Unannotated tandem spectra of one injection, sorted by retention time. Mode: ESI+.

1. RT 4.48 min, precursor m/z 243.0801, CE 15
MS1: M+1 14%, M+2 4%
99.057;65% 138.900;96% 210.955;100%

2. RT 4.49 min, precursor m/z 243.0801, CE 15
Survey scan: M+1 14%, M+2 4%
81.081;93% 114.580;30% 201.071;73% 228.560;100%

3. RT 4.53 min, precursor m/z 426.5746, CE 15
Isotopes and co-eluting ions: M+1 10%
72.046;4% 97.051;4% 99.054;5% 132.050;6% 136.063;100% 159.060;7% 176.996;6% 184.227;5% 243.082;7% 261.129;9% 345.148;7% 395.232;4%

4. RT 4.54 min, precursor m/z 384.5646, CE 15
136.062;87% 137.019;23% 153.038;18% 154.023;22% 166.123;20% 186.080;70% 200.015;22% 200.975;48% 227.009;17% 237.765;100% 239.240;43% 253.094;26% 261.127;63% 272.863;20% 282.841;39% 285.305;29% 303.221;30% 312.051;31% 317.221;51% 338.762;51% 349.998;78% 354.809;22%

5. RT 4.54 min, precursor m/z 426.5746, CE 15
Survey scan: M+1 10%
99.055;6% 125.071;7% 136.062;100% 137.063;8% 261.123;8% 312.049;5% 330.056;5% 345.145;5% 345.152;5% 410.025;5%

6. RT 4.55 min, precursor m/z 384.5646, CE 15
114.093;13% 119.035;19% 136.057;40% 136.062;100% 191.042;24% 248.854;11% 297.344;13%

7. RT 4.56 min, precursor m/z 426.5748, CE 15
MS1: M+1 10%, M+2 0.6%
66.057;11% 85.030;5% 92.024;4% 113.059;4% 119.033;6% 130.088;5% 132.049;6% 136.062;100% 137.065;17% 157.043;5% 161.054;4% 243.073;5% 243.078;12% 261.125;25% 262.130;8% 312.052;4% 320.055;4% 330.057;4% 345.150;9% 410.024;7%

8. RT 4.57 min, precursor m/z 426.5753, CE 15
58.937;6% 72.047;6% 119.034;9% 132.046;10% 136.062;100% 140.141;6% 149.081;6% 159.057;8% 175.053;9% 179.188;8% 227.083;6% 243.079;25% 252.985;5% 261.125;17% 262.136;11% 269.719;6% 277.745;7% 312.047;6% 341.092;5% 345.142;8% 345.150;14% 357.904;15%

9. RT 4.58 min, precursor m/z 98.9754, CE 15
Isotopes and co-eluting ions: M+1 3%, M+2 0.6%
82.798;100%

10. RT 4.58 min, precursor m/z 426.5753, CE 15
88.021;4% 99.057;7% 112.076;5% 121.053;5% 136.062;100% 141.048;5% 145.032;7% 159.059;4% 176.997;5% 243.079;8% 304.009;6% 330.057;9% 333.232;7% 345.152;5% 360.106;6% 410.025;16%

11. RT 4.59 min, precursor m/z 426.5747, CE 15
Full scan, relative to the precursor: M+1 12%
85.028;5% 103.023;5% 113.063;11% 136.062;100% 159.060;7% 184.094;8% 214.030;6% 223.170;6% 243.080;9% 244.128;5% 261.126;9% 312.047;6% 344.670;5% 347.139;6% 347.983;6% 410.015;5% 421.030;4%

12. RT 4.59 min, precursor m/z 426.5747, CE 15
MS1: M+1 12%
86.096;13% 97.028;5% 119.034;6% 136.062;100% 141.066;4% 142.086;5% 261.122;6% 261.129;9% 262.130;8% 270.058;5% 330.062;6% 345.149;10%

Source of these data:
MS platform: Waters SYNAPT G2-S
